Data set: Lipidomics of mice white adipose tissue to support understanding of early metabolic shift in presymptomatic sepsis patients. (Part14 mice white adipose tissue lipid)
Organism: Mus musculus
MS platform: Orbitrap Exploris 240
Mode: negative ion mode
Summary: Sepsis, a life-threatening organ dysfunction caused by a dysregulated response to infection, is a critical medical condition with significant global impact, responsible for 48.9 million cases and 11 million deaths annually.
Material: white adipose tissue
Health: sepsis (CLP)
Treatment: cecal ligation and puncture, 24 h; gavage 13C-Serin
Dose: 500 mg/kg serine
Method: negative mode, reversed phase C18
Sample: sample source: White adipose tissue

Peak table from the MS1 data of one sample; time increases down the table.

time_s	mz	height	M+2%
496	853.580	1.7e5	-
496	995.548	1.7e5	-
496	972.082	1.7e5	-
497	958.054	6.5e5	97
497	782.495	5.2e5	-
497	831.586	1.5e5	-
497	976.123	1.5e5	-
497	876.158	3.1e5	-
497	803.196	1.8e5	-
498	854.591	5.0e5	18
498	850.483	1.5e5	-
498	810.565	6.9e5	14
499	879.194	5.5e5	81
499	844.466	3.3e5	-
499	1145.094	1.5e5	-
500	892.084	1.0e6	85
500	596.101	1.9e5	-
500	1132.136	1.7e5	57
500	795.166	3.0e5	39
500	595.098	2.8e5	-
500	820.187	2.5e5	47
500	794.170	2.3e5	-
500	790.562	2.1e5	-
500	757.191	2.0e5	48
500	445.085	2.0e5	-
501	902.113	8.0e5	55
501	876.469	3.7e5	-
501	884.053	2.9e5	54
501	1085.128	2.8e5	105
501	793.170	2.7e5	-
501	882.056	2.6e5	-
502	937.181	5.9e5	-
502	938.182	5.6e5	43
502	636.278	1.5e5	-
503	814.500	6.3e5	15
503	1005.167	2.1e5	-
503	944.457	2.0e5	-
504	882.487	1.5e5	-
504	1055.154	1.5e5	-
505	893.155	1.1e6	76
505	1007.151	3.1e5	-
505	843.167	1.9e5	45
505	862.092	1.7e5	87
505	852.063	1.5e5	97
506	929.132	2.6e5	-
506	963.124	1.5e5	-
506	992.072	5.0e5	69
507	982.043	2.8e5	97
508	931.132	2.9e5	-
508	1009.148	2.5e5	-
508	964.125	1.5e5	-
510	219.845	7.7e5	-
510	817.157	3.5e5	61
510	765.527	2.2e5	-
510	677.480	1.9e5	-
510	727.108	1.9e5	-
510	749.442	1.7e5	-
511	758.338	4.0e5	70
512	748.309	8.4e5	106
512	752.304	3.0e5	-
512	840.575	1.8e5	22
513	808.510	3.9e5	16
513	938.468	1.4e5	-
514	1120.008	1.7e5	-
514	953.122	4.5e5	83
514	870.481	2.4e5	-
514	812.542	1.6e5	-
515	1116.011	2.9e5	-
515	1052.041	1.5e5	84
516	1107.980	4.2e5	-
516	1118.009	3.3e5	-
516	1109.978	2.6e5	38
516	1097.086	2.3e5	100
516	772.528	9.3e5	14
516	1106.983	2.7e5	-
524	1105.982	3.2e5	-
524	1108.980	3.1e5	-
524	812.581	3.2e5	14
525	968.082	2.3e5	105
525	1097.952	1.6e5	75
526	947.181	3.1e5	-
526	854.061	2.2e5	-
526	852.063	1.7e5	-
526	786.565	1.6e5	-
526	1018.038	1.6e5	57
526	310.931	1.5e5	-
526	1026.070	2.7e5	101
526	1007.146	1.4e5	84
528	303.939	1.6e5	-
531	219.892	1.5e5	-
532	709.551	2.1e5	-
536	838.596	1.7e5	17
536	672.497	2.6e5	-
537	1257.996	1.6e5	76
540	221.842	5.3e5	-
540	893.154	4.5e5	76
540	803.105	2.6e5	50
540	776.461	2.0e5	-
540	257.819	1.8e5	-
540	931.131	1.6e5	40
540	703.496	6.3e5	14
540	771.484	5.3e5	-
540	995.076	2.2e5	-
540	1131.133	2.0e5	87
540	1248.103	1.5e5	-
541	255.822	1.9e5	-
541	702.500	1.9e5	-
541	1199.120	1.4e5	97
541	720.487	1.4e5	-
542	784.353	9.3e5	65
542	775.457	3.9e5	-
542	1013.087	2.7e5	81
542	794.383	1.6e5	-
542	797.331	1.6e5	77
542	920.457	2.9e5	-
542	787.354	2.7e5	28
542	772.487	1.8e5	-
542	820.477	1.6e5	-
543	502.138	3.2e5	-
543	858.487	2.5e5	-
543	492.109	1.9e5	-
544	1269.027	1.5e5	-
544	790.500	8.1e5	15
544	854.591	3.3e5	-
544	1029.158	2.1e5	-
544	203.087	1.8e5	-
544	780.471	1.7e5	42
544	921.461	1.7e5	-
544	982.429	1.5e5	-
545	908.208	7.7e5	-
545	1027.159	6.1e5	-
545	1026.159	5.5e5	-
545	852.470	4.9e5	20
545	910.206	3.6e5	-
545	494.106	1.8e5	47
545	731.105	1.6e5	-
546	727.107	1.2e6	56
546	907.207	8.0e5	-
546	947.180	3.5e5	-
546	461.116	2.0e5	-
546	974.201	1.6e5	-
546	943.184	5.9e5	109
546	855.594	2.0e5	-
546	843.586	1.8e5	-
547	909.207	6.0e5	-
547	1028.159	3.6e5	-
547	889.196	1.9e5	-
547	890.198	1.8e5	-
547	911.204	1.7e5	-
547	504.135	1.7e5	-
548	820.156	1.0e6	-
548	970.203	6.5e5	79
548	1025.154	5.6e5	-
548	977.171	4.1e5	80
548	1021.199	1.1e6	81
548	946.182	4.3e5	-
549	996.095	8.5e5	96
549	878.591	8.1e5	20
549	788.581	5.2e5	13
550	209.834	2.0e5	-
552	953.122	4.0e5	78
552	752.523	3.6e5	-
554	816.516	1.6e5	-
555	846.547	4.0e5	15
555	908.517	2.1e5	-
557	221.889	1.5e5	-
557	768.531	1.6e5	-
559	215.868	5.7e5	-
559	205.840	5.4e5	-
559	207.837	5.3e5	-
559	217.866	3.5e5	-
559	239.949	3.5e5	-
559	225.897	3.3e5	-
559	229.921	3.1e5	-
559	261.892	2.8e5	-
559	774.325	1.6e5	-
560	231.917	2.1e5	-
560	313.968	1.6e5	-
566	698.294	4.1e5	91
567	708.322	1.8e5	-
569	766.500	1.7e5	-
571	1085.128	8.3e5	100
572	1090.124	1.7e5	38
572	1022.092	1.6e5	-
573	202.079	9.5e5	-
573	203.087	2.9e5	-
573	996.188	2.3e5	43
574	962.078	1.1e6	65
574	728.523	4.8e5	20
574	794.547	3.7e5	37
574	1089.126	3.1e5	-
574	966.207	2.5e5	-
574	1005.218	2.4e5	39
574	1030.116	2.2e5	-
574	1004.217	2.1e5	-
574	995.504	1.7e5	-
574	1070.507	1.6e5	-
575	960.079	6.9e5	-
575	1000.092	5.1e5	-
575	933.215	3.6e5	83
575	890.197	3.6e5	-
575	1025.201	3.3e5	-
575	1032.124	2.6e5	-
575	801.612	2.4e5	-
575	889.251	1.7e5	-
575	1064.492	1.7e5	-
575	821.566	1.6e5	-
575	909.206	1.2e6	-
575	872.562	9.1e5	17
575	934.533	5.3e5	20
575	889.196	3.8e5	-
575	973.198	2.9e5	-
575	940.549	2.8e5	-
575	975.264	1.8e5	-
575	865.162	1.7e5	-
575	936.211	1.6e5	-
575	912.204	1.5e5	-
575	1063.489	1.5e5	-
576	947.180	4.9e5	-
576	979.174	4.2e5	-
576	1002.520	3.3e5	-
576	863.163	3.2e5	-
576	461.116	2.9e5	-
576	968.111	2.3e5	-
576	995.187	2.2e5	-
576	856.537	1.8e5	-
576	862.534	1.5e5	-
577	891.193	2.9e5	-
577	992.071	1.8e5	-
577	996.095	9.5e5	-
577	943.184	9.0e5	105
578	998.093	1.1e6	-
578	970.201	5.9e5	83
578	921.150	5.5e5	86
578	961.081	5.3e5	-
578	911.205	3.9e5	-
578	864.163	2.0e5	-
578	949.178	1.6e5	-
579	977.171	5.4e5	-
579	875.145	4.0e5	70
579	1001.090	2.4e5	-
579	801.126	2.2e5	-
579	982.225	2.0e5	58
579	1034.076	1.7e5	-
579	953.123	1.5e5	-
579	595.100	2.2e5	35
579	982.044	1.5e5	-
580	1080.143	2.3e5	86
580	1071.111	1.8e5	-
580	981.225	1.8e5	-
580	1095.219	2.1e5	-
582	1070.113	2.0e5	-
582	1096.220	1.7e5	-
586	652.474	1.5e5	-
586	572.481	9.5e5	32
586	681.427	2.5e5	-
586	653.479	1.7e5	-
587	650.497	6.8e5	9
587	599.500	6.6e5	12
587	661.369	5.9e5	61
587	671.398	4.6e5	40
587	766.539	2.1e5	-
587	1268.027	1.5e5	59
588	724.528	4.6e5	-
588	1086.129	7.3e5	57
588	788.544	2.1e5	-
589	1085.128	6.4e5	-
589	1013.088	2.9e5	90
589	229.874	2.3e5	-
589	745.138	1.7e5	-
589	793.550	1.5e5	-
590	297.047	1.7e5	-
590	844.562	1.6e5	-
590	593.122	2.5e5	43
590	504.135	1.6e5	-
591	743.138	2.6e5	-
591	1032.090	1.6e5	-
591	1052.536	1.5e5	-
592	858.526	3.1e5	-
592	995.073	3.0e5	-
592	984.549	2.9e5	-
592	922.578	4.8e5	17
592	1040.121	4.1e5	66
592	920.496	2.1e5	-
592	1050.150	1.7e5	-
592	960.548	1.6e5	-
593	898.578	3.1e5	-
593	1008.106	1.7e5	-
593	1067.072	1.5e5	-
594	996.076	6.3e5	86
594	1037.120	4.7e5	91
594	977.152	4.3e5	70
595	1056.043	7.0e5	96
595	963.119	6.9e5	74
595	982.044	6.7e5	102
595	986.044	6.5e5	76
595	992.074	5.8e5	90
595	1066.073	1.9e5	-
595	1068.071	1.5e5	-
596	1048.012	9.1e5	60
596	1046.014	7.3e5	-
596	966.111	3.5e5	-
596	1037.982	1.8e5	74
596	1071.095	1.6e5	-
598	1071.166	5.5e5	-
598	1139.154	2.2e5	-
599	968.104	2.4e5	-
599	967.109	2.3e5	-
599	976.132	1.7e5	-
600	1072.167	5.5e5	63
601	725.442	2.8e5	13
601	880.607	2.3e5	-
602	734.338	6.7e5	67
602	728.304	5.1e5	16
602	653.481	4.7e5	10
602	263.889	1.8e5	-
602	257.819	1.8e5	-
603	721.468	2.4e5	-
604	255.822	1.6e5	-
607	1083.121	3.0e5	-
607	1097.198	3.0e5	84
607	1021.182	5.4e5	49
607	1020.182	4.0e5	-
607	341.049	2.7e5	-
607	1046.200	1.9e5	84
607	1053.166	1.5e5	-
608	1019.181	3.8e5	-
608	748.528	2.2e5	21
609	1082.121	3.4e5	-
609	1084.120	2.8e5	-
609	1074.092	4.1e5	39
609	1072.093	3.6e5	-
609	299.002	3.6e5	-
609	746.138	2.6e5	-
609	512.166	2.0e5	-
610	983.205	8.3e5	83
610	744.139	6.4e5	-
610	256.955	5.4e5	-
610	493.242	4.0e5	-
610	271.921	2.0e5	-
610	1088.128	1.6e5	-
610	204.974	1.5e5	-
611	221.025	7.4e5	-
611	210.950	6.9e5	-
611	1102.087	3.7e5	42
611	1100.087	2.8e5	-
611	1030.190	2.6e5	-
611	724.528	2.4e5	-
611	766.539	3.0e5	-
611	1158.494	2.0e5	-
612	595.100	7.7e5	46
612	1037.118	5.7e5	-
612	1021.517	3.7e5	-
612	818.158	2.5e5	-
612	982.539	1.9e5	-
612	1045.517	1.7e5	-
612	953.231	1.5e5	-
613	1079.187	4.4e5	75
613	1007.166	3.7e5	75
613	1001.173	3.0e5	-
613	1096.524	2.7e5	-
613	1091.511	1.9e5	-
613	1018.511	1.8e5	-
613	1030.541	1.7e5	-
613	966.565	6.9e5	-
613	1074.166	2.4e5	-
613	608.526	2.0e5	-
613	767.542	1.5e5	-
614	1011.202	5.4e5	-
614	1036.117	5.3e5	-
614	914.553	3.9e5	-
614	1071.167	3.6e5	-
614	817.158	3.4e5	-
614	922.150	3.1e5	-
614	923.149	3.1e5	32
614	1044.509	1.8e5	-
614	951.233	1.5e5	-
615	1028.536	7.7e5	-
615	888.550	3.7e5	-
615	1035.567	3.5e5	-
615	1003.170	2.6e5	49
615	1110.119	2.2e5	81
615	823.564	1.6e5	-
615	820.563	1.0e6	40
615	847.581	4.4e5	-
615	1090.507	3.1e5	-
615	944.570	2.9e5	-
615	956.537	2.0e5	-
615	1075.164	1.7e5	-
615	952.522	1.5e5	-
616	921.150	3.9e5	-
616	915.561	3.6e5	-
616	1073.166	3.5e5	-
616	976.521	2.6e5	-
616	1022.521	2.5e5	-
616	978.525	1.9e5	-
616	239.903	1.9e5	-
616	522.195	1.5e5	-
617	882.553	5.3e5	17
617	1012.201	4.6e5	-
